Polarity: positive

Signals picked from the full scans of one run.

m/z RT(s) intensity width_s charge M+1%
530.448 888 6.7e1 14 - -
474.395 888 5.7e1 5 - -
540.534 888 5.1e1 5 - -
566.541 888 7.5e1 10 - -
536.491 888 7.3e1 3 - -
590.535 888 6.0e1 3 - -
335.266 888 5.4e1 5 - -
558.484 888 5.4e1 4 - -
606.580 888 4.3e1 4 - -
514.420 888 4.3e1 6 - -
593.564 888 3.7e1 5 - -
438.383 889 1.0e2 8 - -
490.421 889 1.0e2 13 - -
542.427 889 7.6e1 12 - -
534.484 889 7.6e1 6 - -
482.382 889 7.0e1 5 - -
560.495 889 6.6e1 13 - -
507.459 889 5.5e1 9 - -
517.437 889 4.0e1 6 - -
582.575 889 3.5e1 3 - -
141.985 889 8.3e1 7 - -
483.449 889 6.9e1 9 - -
702.514 889 6.3e1 19 - -
453.406 889 6.0e1 22 - -
379.295 889 3.7e1 6 - -
410.346 890 7.9e1 19 - -
424.367 890 7.2e1 6 - -
470.451 890 6.0e1 5 - -
335.273 890 5.5e1 10 - -
469.440 890 5.3e1 6 - -
517.430 890 3.7e1 4 - -
580.560 891 6.2e1 19 - -
491.418 891 5.5e1 9 - -
537.495 891 4.8e1 15 - -
443.326 891 4.3e1 16 - -
496.462 891 1.1e2 4 - -
366.314 891 6.4e1 9 - -
396.329 891 5.8e1 8 - -
484.474 891 5.6e1 8 - -
523.475 891 5.6e1 6 - -
408.357 891 4.9e1 4 - -
561.491 891 4.4e1 6 - -
618.573 891 4.4e1 13 - -
460.375 891 4.2e1 6 - -
577.525 891 3.7e1 7 - -
790.545 891 3.5e1 4 - -
570.443 892 1.2e2 25 - -
658.492 892 8.2e1 11 - -
540.436 892 6.7e1 4 - -
746.543 892 5.5e1 8 - -
489.395 892 4.1e1 3 - -
460.384 892 3.6e1 12 - -
538.516 892 7.5e1 10 - -
620.582 892 6.1e1 9 - -
622.605 892 5.3e1 11 - -
145.954 892 4.6e1 14 - -
501.407 892 3.5e1 5 - -
454.421 893 1.3e2 6 - -
520.464 893 1.1e2 12 - -
270.275 893 1.1e2 14 1 26
564.524 893 7.8e1 4 - -
469.445 893 6.6e1 8 - -
509.462 893 6.0e1 9 - -
568.551 893 5.1e1 7 - -
421.340 893 4.1e1 6 - -
703.505 893 3.6e1 8 - -
614.470 893 1.1e2 11 - -
547.491 893 4.2e1 5 - -
428.406 893 4.1e1 5 - -
440.343 894 7.7e1 9 - -
648.623 894 5.1e1 9 - -
443.319 894 4.2e1 4 - -
411.350 894 4.2e1 6 - -
589.532 894 3.6e1 8 - -
534.481 895 1.0e2 4 - -
594.574 895 5.7e1 4 - -
445.309 895 4.7e1 7 - -
512.401 895 7.5e1 21 - -
451.386 895 5.7e1 7 - -
540.425 896 6.1e1 6 - -
551.516 896 5.1e1 17 - -
582.577 896 5.0e1 7 - -
144.984 896 4.8e1 15 - -
517.441 896 4.8e1 9 - -
572.502 896 4.7e1 5 - -
439.394 896 4.4e1 3 - -
626.533 896 3.6e1 4 - -
454.362 896 7.7e1 5 - -
616.554 896 4.7e1 7 - -
488.407 897 6.0e1 12 - -
505.444 897 5.9e1 13 - -
591.536 897 4.3e1 4 - -
561.492 897 4.2e1 5 - -
434.361 897 3.7e1 9 - -
507.452 897 8.0e1 15 - -
630.576 897 5.3e1 7 - -
491.427 897 5.1e1 6 - -
539.515 897 4.7e1 12 - -
394.338 897 4.6e1 11 - -
500.409 897 4.3e1 6 - -
567.533 897 4.2e1 3 - -
421.347 897 4.1e1 5 - -
357.252 897 3.7e1 4 - -
243.883 898 1.2e2 17 - -
590.545 898 8.2e1 10 - -
498.482 898 6.5e1 5 - -
102.126 898 6.0e1 3 - -
535.493 898 5.8e1 5 - -
514.419 898 5.5e1 6 - -
380.313 898 5.2e1 4 - -
435.357 898 3.9e1 9 - -
528.408 898 1.2e2 19 - -
579.548 898 5.0e1 4 - -
401.281 898 4.3e1 4 - -
581.563 898 3.9e1 6 - -
241.882 898 3.9e1 11 - -
463.393 898 3.7e1 11 - -
621.588 898 3.6e1 4 - -
462.392 899 6.0e1 24 - -
426.396 899 5.8e1 17 - -
437.371 899 4.1e1 8 - -
540.530 899 6.2e1 5 - -
577.527 899 5.7e1 7 - -
477.410 899 5.4e1 4 - -
619.579 900 4.0e1 11 - -
141.956 900 3.8e1 6 - -
595.577 900 3.5e1 5 - -
524.500 900 9.8e1 15 1 52
566.539 900 9.4e1 11 - -
556.439 900 8.2e1 10 - -
554.548 900 5.6e1 4 - -
485.480 900 4.1e1 8 - -
608.586 901 6.6e1 15 1 63
479.434 901 6.6e1 4 - -
379.295 901 5.0e1 6 - -
493.439 901 9.7e1 18 - -
284.907 901 9.7e1 30 - -
423.335 901 5.7e1 6 - -
540.432 901 5.6e1 6 - -
568.558 901 5.1e1 7 - -
525.510 901 5.1e1 4 - -
449.378 901 3.6e1 6 - -
524.494 902 1.2e2 5 - -
456.438 902 8.6e1 9 - -
502.418 902 7.3e1 16 - -
571.457 902 6.3e1 16 - -
581.553 902 4.4e1 4 - -
567.549 902 4.3e1 7 - -
243.881 903 1.2e2 3 - -
542.428 903 9.4e1 13 1 39
483.455 903 9.0e1 8 - -
552.527 903 9.0e1 24 - -
602.538 903 6.2e1 5 - -
531.450 903 6.0e1 5 - -
245.879 903 5.5e1 14 - -
411.352 903 4.8e1 4 - -
394.336 903 4.8e1 7 - -
660.474 903 4.2e1 6 - -
182.962 903 1.4e2 79 - -
452.401 903 1.3e2 16 1 48
523.482 903 7.1e1 7 - -
408.352 903 5.8e1 11 - -
436.377 903 5.8e1 14 - -
443.318 903 4.7e1 4 - -
391.279 903 4.6e1 7 - -
486.380 903 4.6e1 7 - -
399.303 903 4.5e1 4 - -
593.574 903 4.1e1 4 - -
438.382 904 1.1e2 13 - -
540.522 904 6.5e1 4 - -
539.526 904 5.1e1 10 - -
626.537 904 4.0e1 5 - -
676.641 904 3.5e1 5 - -
576.527 904 1.0e2 19 - -
484.466 904 1.0e2 5 - -
578.541 904 1.0e2 23 - -
620.584 904 7.6e1 7 - -
618.572 904 7.3e1 15 - -
551.518 904 7.3e1 5 - -
479.418 904 7.2e1 4 - -
465.398 904 7.2e1 10 - -
256.909 904 5.5e1 14 - -
716.527 904 4.7e1 5 - -
494.789 904 4.4e1 7 - -
605.561 904 4.3e1 5 - -
659.494 904 4.3e1 3 - -
469.444 905 7.3e1 7 - -
380.315 905 5.6e1 8 - -
158.962 905 3.7e1 5 - -
409.342 905 3.6e1 5 - -
588.523 905 7.0e1 5 - -
632.592 905 6.3e1 5 - -
286.905 905 4.6e1 11 - -
434.361 905 4.5e1 7 - -
640.557 905 4.4e1 6 1 45
662.622 905 4.0e1 4 - -
455.349 905 4.0e1 4 - -
422.362 906 6.7e1 23 - -
591.537 906 5.4e1 6 - -
612.520 906 4.7e1 3 - -
471.455 906 3.9e1 5 - -
620.244 906 1.3e2 11 - -
112.518 906 1.2e2 45 - -
426.390 906 5.8e1 5 - -
141.957 906 5.6e1 12 - -
609.584 906 5.1e1 3 - -
541.421 906 4.6e1 5 - -
489.316 906 3.7e1 9 - -
433.341 906 3.6e1 8 - -
461.378 906 3.6e1 7 - -
576.525 907 1.1e2 7 - -
543.442 907 6.0e1 3 - -
593.552 907 5.1e1 4 - -
656.581 907 4.1e1 7 - -
473.359 907 3.9e1 5 - -
566.537 907 1.0e2 5 - -
579.542 907 6.7e1 3 - -
482.379 907 6.4e1 7 - -
474.386 907 5.4e1 4 - -
760.543 907 5.0e1 14 - -
499.392 907 4.6e1 6 - -
117.962 907 3.8e1 19 - -
490.420 908 1.2e2 104 - -
702.514 908 8.1e1 7 - -
401.281 908 7.2e1 7 - -
491.428 908 6.4e1 5 - -
746.543 908 6.4e1 14 - -
553.530 908 5.1e1 14 - -
421.335 908 4.9e1 5 - -
621.590 908 4.6e1 7 - -
383.208 908 3.8e1 5 - -
614.469 908 9.9e1 5 - -
602.545 908 7.8e1 9 - -
540.434 908 6.0e1 4 - -
426.394 908 5.3e1 7 - -
460.372 908 4.9e1 15 - -
149.949 908 4.6e1 9 - -
447.356 908 4.2e1 5 - -
623.607 908 4.1e1 3 - -
156.990 908 4.0e1 9 - -
523.489 909 8.4e1 6 - -
526.522 909 7.2e1 7 - -
616.545 909 7.0e1 11 - -
746.530 909 6.9e1 8 - -
571.461 909 6.8e1 4 - -
662.632 909 5.4e1 4 - -
453.774 909 5.4e1 16 - -
489.398 909 5.1e1 7 - -
672.611 909 4.1e1 13 - -
441.420 909 3.7e1 4 - -
473.347 909 4.9e1 5 - -
703.531 909 3.8e1 5 - -
558.477 910 9.5e1 15 - -
519.454 910 8.7e1 20 - -
462.392 910 6.8e1 9 - -
596.594 910 6.7e1 7 - -
446.357 910 4.9e1 6 - -
633.585 910 4.6e1 5 - -
410.341 910 9.9e1 6 - -
559.480 910 5.7e1 10 - -
286.902 910 5.7e1 31 - -
245.881 910 5.3e1 5 - -
676.633 910 4.6e1 6 - -
437.357 910 4.0e1 4 - -
674.474 910 3.7e1 4 - -
542.434 911 1.0e2 9 - -
658.495 911 1.0e2 4 - -
702.525 911 7.5e1 3 - -
453.406 911 6.5e1 11 - -
485.471 911 4.9e1 7 - -
674.631 911 4.5e1 6 - -
513.502 911 4.3e1 12 - -
556.447 911 1.1e2 14 - -
553.535 911 5.4e1 4 - -
645.585 911 3.8e1 5 - -
606.575 912 1.0e2 13 - -
598.487 912 9.2e1 7 - -
493.439 912 7.9e1 3 - -
465.402 912 7.7e1 12 - -
636.617 912 6.4e1 7 - -
485.367 912 6.0e1 7 - -
379.304 912 5.5e1 8 - -
409.339 912 4.4e1 5 - -
183.965 912 4.0e1 7 - -
454.429 912 9.9e1 4 - -
491.421 912 7.4e1 21 - -
115.965 912 7.2e1 48 - -
716.533 912 6.9e1 7 - -
613.525 912 4.5e1 10 - -
458.454 912 4.1e1 6 - -
433.334 912 4.0e1 7 - -
441.405 912 3.7e1 5 - -
174.958 912 3.5e1 5 - -
544.468 913 1.2e2 20 - -
535.490 913 1.1e2 14 - -
624.619 913 7.0e1 4 - -
531.454 913 6.6e1 7 - -
626.544 913 6.0e1 6 - -
165.989 913 5.9e1 19 - -
471.457 913 5.0e1 10 - -
256.914 913 4.6e1 10 - -
499.376 913 4.5e1 4 - -
509.474 913 1.1e2 12 - -
622.603 913 9.6e1 10 - -
442.427 913 6.7e1 26 - -
494.796 913 5.7e1 32 - -
616.443 913 5.4e1 11 - -
760.557 913 4.4e1 5 - -
172.986 913 4.0e1 17 - -
618.576 914 9.7e1 2 - -
648.609 914 7.2e1 18 - -
440.419 914 6.9e1 4 - -
503.422 914 5.7e1 20 - -
514.423 914 5.2e1 8 - -
690.663 914 4.8e1 7 - -
790.555 914 4.8e1 23 - -
437.366 914 4.2e1 4 - -
449.371 914 4.0e1 4 - -
313.240 914 3.5e1 5 - -
656.595 914 3.5e1 4 - -
528.404 914 1.4e2 10 - -
497.470 914 9.9e1 19 - -
410.346 914 9.4e1 5 - -
479.425 914 9.1e1 18 - -
702.517 914 8.5e1 3 - -
440.405 914 8.4e1 10 - -
245.881 914 7.0e1 16 - -
383.208 914 6.1e1 4 - -
435.357 914 5.2e1 11 - -
603.534 914 4.9e1 4 - -
659.492 914 4.1e1 6 - -
415.295 915 3.6e1 7 - -
584.481 915 1.2e2 14 - -
507.457 915 1.2e2 31 - -
481.441 915 1.1e2 19 - -
284.907 915 1.1e2 21 - -
502.424 915 9.5e1 17 - -
669.264 915 7.7e1 5 - -
488.403 915 7.5e1 19 - -
630.568 915 7.3e1 15 - -
540.422 915 6.6e1 12 - -
595.564 915 6.4e1 3 - -
434.363 915 4.3e1 4 - -
440.340 916 1.0e2 4 - -
586.501 916 1.0e2 9 - -
141.960 916 7.5e1 4 - -
142.991 916 7.0e1 50 - -
568.462 916 5.5e1 4 - -
101.009 916 5.3e1 45 - -
455.427 916 5.2e1 7 - -
514.513 916 3.6e1 4 - -
113.016 916 1.2e2 46 - -
526.408 916 1.1e2 5 - -
658.487 916 8.9e1 6 1 48
445.310 916 8.6e1 13 - -
575.506 916 6.9e1 13 - -
453.405 916 6.8e1 6 - -
114.016 916 5.0e1 27 - -
630.453 916 4.2e1 4 - -
593.254 917 1.1e2 5 - -
563.517 917 8.2e1 8 - -
577.527 917 7.7e1 14 - -
145.956 917 7.7e1 50 - -
582.574 917 7.5e1 5 - -
573.492 917 7.0e1 2 - -
380.322 917 5.8e1 12 - -
494.803 917 4.6e1 7 - -
499.382 917 4.5e1 7 - -
688.652 917 4.1e1 4 - -
678.233 917 3.8e1 3 - -
377.310 917 3.7e1 10 - -
614.491 917 1.4e2 4 - -
504.435 917 1.4e2 5 - -
580.551 917 1.2e2 3 - -
497.467 917 1.1e2 5 - -
540.435 917 9.0e1 8 - -
282.275 917 8.4e1 19 - -
543.445 917 8.3e1 9 - -
746.544 917 8.0e1 5 1 42
610.598 917 7.9e1 21 - -
616.545 917 7.4e1 5 - -
111.278 917 5.7e1 25 - -
449.369 917 5.4e1 5 - -
503.412 917 5.3e1 8 - -
485.479 917 4.9e1 4 - -
647.598 917 4.7e1 4 - -
703.522 917 4.5e1 8 - -
111.325 917 4.5e1 25 - -
407.331 917 3.8e1 7 - -
322.285 917 3.7e1 8 - -
511.487 918 9.6e1 17 - -
371.092 918 8.6e1 8 - -
591.543 918 8.5e1 9 - -
485.377 918 6.2e1 17 - -
421.340 918 5.4e1 12 - -
165.989 918 4.8e1 5 - -
433.334 918 4.6e1 8 - -
409.345 918 4.5e1 7 - -
654.567 918 4.4e1 8 - -
430.422 918 3.5e1 4 - -
